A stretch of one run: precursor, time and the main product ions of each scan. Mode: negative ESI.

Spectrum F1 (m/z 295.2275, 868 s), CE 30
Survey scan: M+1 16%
> 230.9859 ... 34
> 295.2270 ... 999

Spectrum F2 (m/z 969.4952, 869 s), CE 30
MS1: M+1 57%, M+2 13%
> 78.9581 ... 95
> 112.9854 ... 435
> 152.9960 ... 242
> 167.9819 ... 82
> 221.0011 ... 69
> 223.0010 ... 105
> 241.0117 ... 751
> 255.2332 ... 827
> 279.2330 ... 999
> 335.7448 ... 77
> 391.2245 ... 307
> 553.2751 ... 323
> 833.5219 ... 726
> 967.1912 ... 84

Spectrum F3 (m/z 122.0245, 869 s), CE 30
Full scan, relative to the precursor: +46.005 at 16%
> 54.3802 ... 147
> 64.8471 ... 145
> 92.6128 ... 140
> 94.9801 ... 999
> 122.0249 ... 380

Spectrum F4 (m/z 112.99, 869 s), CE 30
> 68.9951 ... 999
> 84.9902 ... 32

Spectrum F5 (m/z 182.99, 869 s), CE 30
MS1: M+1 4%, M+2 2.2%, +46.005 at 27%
> 68.9951 ... 255
> 112.9854 ... 999
> 113.9890 ... 35

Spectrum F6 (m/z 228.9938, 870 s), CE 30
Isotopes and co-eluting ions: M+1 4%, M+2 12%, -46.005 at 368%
> 68.9950 ... 109
> 112.9855 ... 999
> 132.9914 ... 46
> 182.9889 ... 343

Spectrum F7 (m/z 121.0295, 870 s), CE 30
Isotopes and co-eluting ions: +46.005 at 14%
> 76.4952 ... 78
> 80.6244 ... 83
> 87.3847 ... 102
> 101.0053 ... 81
> 121.0295 ... 999

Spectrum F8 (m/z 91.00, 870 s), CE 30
> 51.1661 ... 834
> 53.6594 ... 999
> 78.8601 ... 996

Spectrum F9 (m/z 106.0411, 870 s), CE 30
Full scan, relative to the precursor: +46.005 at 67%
> 62.9856 ... 119
> 65.0137 ... 269
> 95.0569 ... 119
> 106.0412 ... 999

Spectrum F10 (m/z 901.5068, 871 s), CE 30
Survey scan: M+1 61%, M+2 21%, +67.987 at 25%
> 78.9585 ... 90
> 92.1110 ... 31
> 112.9856 ... 217
> 152.9958 ... 227
> 223.0011 ... 103
> 241.0127 ... 602
> 255.2336 ... 809
> 259.0219 ... 46
> 279.2331 ... 999
> 280.2341 ... 34
> 297.0371 ... 101
> 302.3208 ... 28
> 315.0472 ... 31
> 391.2267 ... 327
> 553.2802 ... 233
> 577.2774 ... 37
> 833.5235 ... 453
> 834.5275 ... 128

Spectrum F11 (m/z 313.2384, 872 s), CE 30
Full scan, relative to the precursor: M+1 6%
> 79.8900 ... 105
> 92.1036 ... 305
> 99.9099 ... 135
> 108.0361 ... 98
> 251.2383 ... 215
> 259.7343 ... 99
> 295.2279 ... 999
> 313.2388 ... 782

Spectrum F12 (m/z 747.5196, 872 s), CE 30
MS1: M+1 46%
> 68.9798 ... 33
> 98.0395 ... 31
> 168.8104 ... 30
> 196.8331 ... 29
> 255.2334 ... 999
> 256.2368 ... 123
> 281.2473 ... 393

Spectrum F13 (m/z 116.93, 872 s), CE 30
> 59.0129 ... 25
> 67.9880 ... 12
> 71.0131 ... 16
> 73.0289 ... 132
> 89.0140 ... 16
> 99.9255 ... 147
> 108.0703 ... 11
> 116.9284 ... 999

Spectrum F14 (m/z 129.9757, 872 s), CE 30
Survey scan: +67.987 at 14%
> 61.9877 ... 999

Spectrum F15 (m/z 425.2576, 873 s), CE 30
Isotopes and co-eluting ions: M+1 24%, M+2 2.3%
> 92.1037 ... 9
> 96.9597 ... 69
> 269.0159 ... 8
> 336.3853 ... 10
> 347.0595 ... 354
> 348.0624 ... 65
> 365.0677 ... 12
> 425.2584 ... 999

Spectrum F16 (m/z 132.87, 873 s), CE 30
> 57.9595 ... 10
> 71.0131 ... 22
> 88.0890 ... 10
> 88.8771 ... 11
> 115.0037 ... 120
> 132.8680 ... 999

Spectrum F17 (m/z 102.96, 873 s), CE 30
> 55.7008 ... 221
> 56.7897 ... 203
> 56.8732 ... 200
> 58.3781 ... 203
> 59.0128 ... 507
> 60.9683 ... 288
> 72.8713 ... 235
> 74.9611 ... 999
> 85.3188 ... 239
> 88.2054 ... 240
> 100.3317 ... 205

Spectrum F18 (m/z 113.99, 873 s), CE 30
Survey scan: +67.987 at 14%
> 68.9950 ... 999
> 69.9983 ... 29
> 84.9903 ... 47

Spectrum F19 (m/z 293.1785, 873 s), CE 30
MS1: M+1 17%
> 59.0130 ... 59
> 68.9950 ... 16
> 89.0239 ... 28
> 96.9291 ... 13
> 96.9596 ... 177
> 112.9858 ... 34
> 178.1494 ... 15
> 193.1588 ... 112
> 221.1553 ... 34
> 232.0208 ... 16
> 236.1053 ... 51
> 249.1847 ... 26
> 293.1803 ... 999

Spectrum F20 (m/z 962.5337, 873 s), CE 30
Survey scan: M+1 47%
> 71.0132 ... 25
> 76.0882 ... 26
> 83.9674 ... 26
> 89.0239 ... 26
> 112.9858 ... 999
> 255.2325 ... 254
> 279.2318 ... 263
> 280.2381 ... 37
> 281.2473 ... 33
> 397.1363 ... 44
> 434.2498 ... 29
> 468.4679 ... 26
> 506.1808 ... 39
> 884.5912 ... 35

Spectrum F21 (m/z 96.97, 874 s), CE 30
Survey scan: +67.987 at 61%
> 78.9585 ... 999
> 96.9694 ... 178

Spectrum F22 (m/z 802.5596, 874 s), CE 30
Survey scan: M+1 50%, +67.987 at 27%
> 168.0434 ... 25
> 224.0695 ... 22
> 255.2334 ... 375
> 256.2368 ... 66
> 277.2178 ... 104
> 278.2219 ... 110
> 279.2330 ... 999
> 280.2355 ... 144
> 624.2282 ... 21

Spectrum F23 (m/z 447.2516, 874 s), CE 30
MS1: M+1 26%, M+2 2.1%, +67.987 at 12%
> 110.9854 ... 28
> 167.0117 ... 84
> 185.0222 ... 24
> 279.2320 ... 999
> 280.2364 ... 124

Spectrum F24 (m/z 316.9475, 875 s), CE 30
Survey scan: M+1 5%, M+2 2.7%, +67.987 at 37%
> 112.9858 ... 999

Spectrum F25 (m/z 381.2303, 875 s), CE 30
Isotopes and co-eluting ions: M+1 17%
> 59.0130 ... 137
> 96.9599 ... 43
> 194.9261 ... 25
> 202.7760 ... 24
> 307.3322 ... 24
> 313.2398 ... 89
> 326.8262 ... 25
> 340.2063 ... 26
> 381.2310 ... 999

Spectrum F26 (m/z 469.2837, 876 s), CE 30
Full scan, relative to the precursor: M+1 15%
> 96.9596 ... 39
> 112.9859 ... 49
> 181.0803 ... 25
> 203.1466 ... 23
> 280.2276 ... 21
> 401.7209 ... 24
> 469.2836 ... 999

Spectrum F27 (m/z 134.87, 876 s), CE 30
> 107.0360 ... 326
> 115.0207 ... 999
> 117.0417 ... 231

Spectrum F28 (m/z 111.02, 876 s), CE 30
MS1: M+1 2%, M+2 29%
> 59.0130 ... 999
> 111.0197 ... 186

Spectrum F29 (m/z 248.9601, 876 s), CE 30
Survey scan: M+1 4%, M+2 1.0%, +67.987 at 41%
> 112.9854 ... 999

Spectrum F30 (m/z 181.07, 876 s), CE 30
> 59.0131 ... 44
> 68.9950 ... 35
> 71.0131 ... 42
> 86.9859 ... 57
> 89.0240 ... 42
> 101.0240 ... 59
> 112.9858 ... 999
> 113.9890 ... 23
> 181.0721 ... 142

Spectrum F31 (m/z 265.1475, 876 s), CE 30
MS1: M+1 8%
> 61.9877 ... 42
> 79.9301 ... 24
> 96.9596 ... 228
> 112.9859 ... 104
> 194.0766 ... 275
> 195.0835 ... 27
> 203.2454 ... 21
> 218.2289 ... 20
> 265.1472 ... 999

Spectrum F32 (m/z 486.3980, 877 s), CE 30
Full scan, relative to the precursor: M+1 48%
> 51.6269 ... 775
> 193.1746 ... 928
> 211.7943 ... 807
> 302.3011 ... 999

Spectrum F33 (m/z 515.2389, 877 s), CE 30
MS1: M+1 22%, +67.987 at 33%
> 167.0118 ... 71
> 185.0219 ... 26
> 279.2330 ... 999
> 280.2375 ... 100

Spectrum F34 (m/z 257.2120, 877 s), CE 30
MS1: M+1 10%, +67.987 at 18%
> 59.0131 ... 999
> 100.0084 ... 57
> 144.9435 ... 74
> 168.9408 ... 55
> 257.2124 ... 208

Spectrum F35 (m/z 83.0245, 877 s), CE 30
> 55.6097 ... 47
> 72.2667 ... 46
> 80.8215 ... 48
> 83.0247 ... 999

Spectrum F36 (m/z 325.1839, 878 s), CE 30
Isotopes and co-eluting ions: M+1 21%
> 59.0130 ... 26
> 183.0128 ... 13
> 244.8835 ... 12
> 251.7259 ... 10
> 325.1844 ... 999

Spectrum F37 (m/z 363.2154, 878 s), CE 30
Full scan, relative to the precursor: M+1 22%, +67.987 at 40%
> 98.9720 ... 69
> 142.9441 ... 54
> 287.8083 ... 56
> 295.2277 ... 999
> 296.2331 ... 77
> 303.1279 ... 59
> 317.2101 ... 217

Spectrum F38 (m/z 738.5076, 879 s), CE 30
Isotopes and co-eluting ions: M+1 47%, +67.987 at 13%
> 92.1104 ... 21
> 152.9959 ... 42
> 279.2329 ... 999
> 280.2357 ... 64

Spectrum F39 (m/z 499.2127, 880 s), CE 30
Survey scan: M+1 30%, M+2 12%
> 92.1032 ... 999
> 137.0012 ... 407
> 197.1063 ... 324
> 458.7583 ... 410

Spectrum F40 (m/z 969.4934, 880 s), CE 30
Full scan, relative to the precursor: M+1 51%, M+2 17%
> 68.9930 ... 60
> 75.9960 ... 61
> 100.8752 ... 61
> 112.9854 ... 283
> 149.0242 ... 69
> 152.9960 ... 140
> 223.0012 ... 95
> 224.8044 ... 63
> 241.0131 ... 644
> 255.2334 ... 819
> 279.2331 ... 999
> 355.9694 ... 74
> 391.2265 ... 372
> 440.9068 ... 63
> 553.2786 ... 389
> 833.5245 ... 751
> 834.5187 ... 117

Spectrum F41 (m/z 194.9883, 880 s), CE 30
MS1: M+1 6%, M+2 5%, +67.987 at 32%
> 59.0127 ... 36
> 92.9283 ... 41
> 128.0353 ... 45
> 130.9928 ... 999
> 181.0016 ... 290

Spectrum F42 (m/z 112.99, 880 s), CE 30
> 68.9950 ... 999
> 84.9904 ... 41

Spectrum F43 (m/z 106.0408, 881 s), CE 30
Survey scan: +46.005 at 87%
> 59.9126 ... 119
> 62.2587 ... 174
> 65.0136 ... 281
> 99.6357 ... 162
> 106.0409 ... 999

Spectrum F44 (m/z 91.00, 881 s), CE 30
> 54.5978 ... 999
> 60.2240 ... 924
> 61.6987 ... 935
> 66.1595 ... 890
> 67.5612 ... 955
> 67.9727 ... 989
> 84.5968 ... 924

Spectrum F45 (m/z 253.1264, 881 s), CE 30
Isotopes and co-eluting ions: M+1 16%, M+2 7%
> 115.1501 ... 9
> 188.9160 ... 9
> 196.0562 ... 71
> 253.1273 ... 999

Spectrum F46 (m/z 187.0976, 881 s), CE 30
> 61.0583 ... 562
> 99.9254 ... 503
> 108.0638 ... 431
> 119.0344 ... 492
> 125.0974 ... 986
> 187.0978 ... 999

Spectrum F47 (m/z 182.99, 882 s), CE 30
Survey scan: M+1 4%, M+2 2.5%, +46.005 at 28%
> 68.9951 ... 278
> 112.9854 ... 999
> 113.9888 ... 36

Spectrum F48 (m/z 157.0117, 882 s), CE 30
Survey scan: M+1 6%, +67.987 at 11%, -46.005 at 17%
> 89.0238 ... 999
> 92.1036 ... 55

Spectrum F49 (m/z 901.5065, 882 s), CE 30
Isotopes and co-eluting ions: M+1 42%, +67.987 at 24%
> 78.9584 ... 152
> 112.9857 ... 243
> 152.9957 ... 293
> 223.0008 ... 202
> 241.0127 ... 722
> 255.2332 ... 921
> 255.2577 ... 31
> 256.2369 ... 45
> 259.0228 ... 95
> 279.2329 ... 999
> 280.2351 ... 35
> 297.0392 ... 120
> 315.0472 ... 30
> 391.2260 ... 343
> 553.2753 ... 236
> 571.2914 ... 45
> 833.5239 ... 501
> 834.5233 ... 170

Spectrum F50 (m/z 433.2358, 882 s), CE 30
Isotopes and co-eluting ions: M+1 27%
> 78.9585 ... 134
> 112.9858 ... 22
> 152.9960 ... 999
> 171.0065 ... 27
> 297.2452 ... 23
> 314.2479 ... 21

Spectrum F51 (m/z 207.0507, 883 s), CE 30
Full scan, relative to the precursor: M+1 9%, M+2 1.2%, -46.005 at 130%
> 59.0130 ... 147
> 59.0279 ... 25
> 71.0131 ... 38
> 72.0685 ... 26
> 73.0289 ... 392
> 85.0291 ... 35
> 89.0237 ... 47
> 101.0244 ... 48
> 131.0351 ... 100
> 133.0505 ... 32
> 161.0454 ... 999

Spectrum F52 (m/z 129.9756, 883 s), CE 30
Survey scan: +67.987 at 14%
> 61.9877 ... 999
> 85.0289 ... 20

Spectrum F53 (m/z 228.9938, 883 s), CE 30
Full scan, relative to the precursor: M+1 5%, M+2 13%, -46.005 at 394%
> 68.9950 ... 106
> 112.9854 ... 999
> 113.9891 ... 20
> 132.9916 ... 39
> 182.9895 ... 359

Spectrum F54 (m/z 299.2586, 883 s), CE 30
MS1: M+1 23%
> 51.5595 ... 20
> 68.8388 ... 18
> 70.1111 ... 17
> 71.1367 ... 18
> 76.6980 ... 16
> 121.1411 ... 17
> 146.5309 ... 18
> 211.8272 ... 20
> 299.2586 ... 999

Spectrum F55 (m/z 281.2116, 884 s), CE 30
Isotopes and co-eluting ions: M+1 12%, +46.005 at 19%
> 59.0131 ... 120
> 115.0511 ... 118
> 183.1758 ... 999
> 265.0325 ... 137
> 281.2116 ... 664

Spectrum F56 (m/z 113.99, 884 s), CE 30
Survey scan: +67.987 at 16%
> 68.9950 ... 999
> 69.9984 ... 30
> 84.9901 ... 53

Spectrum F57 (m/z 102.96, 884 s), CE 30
> 54.5775 ... 431
> 59.0130 ... 768
> 74.9611 ... 999
> 89.9490 ... 382
> 90.2197 ... 391
> 99.7982 ... 431

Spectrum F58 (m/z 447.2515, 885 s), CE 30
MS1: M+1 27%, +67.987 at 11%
> 110.9854 ... 25
> 167.0118 ... 68
> 185.0217 ... 26
> 279.2319 ... 999
> 280.2363 ... 95

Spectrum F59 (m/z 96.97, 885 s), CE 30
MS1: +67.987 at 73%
> 78.9585 ... 999
> 96.9694 ... 192

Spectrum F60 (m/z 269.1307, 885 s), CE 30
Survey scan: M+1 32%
> 59.0134 ... 32
> 62.9634 ... 999
> 83.0492 ... 27
> 85.1173 ... 34
> 89.0243 ... 34
> 176.7936 ... 31
> 269.1312 ... 879

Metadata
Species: Zea mays
Mass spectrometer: Thermo Q Exactive Orbitrap
Material: Maize kernel
Treatment: control temperature (normal day / normal night)
Time: 16 days after pollination
Method: negative mode
Sample: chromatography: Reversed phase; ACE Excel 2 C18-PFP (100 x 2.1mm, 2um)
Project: 2014 Biotron Experiment Metabolites
Repository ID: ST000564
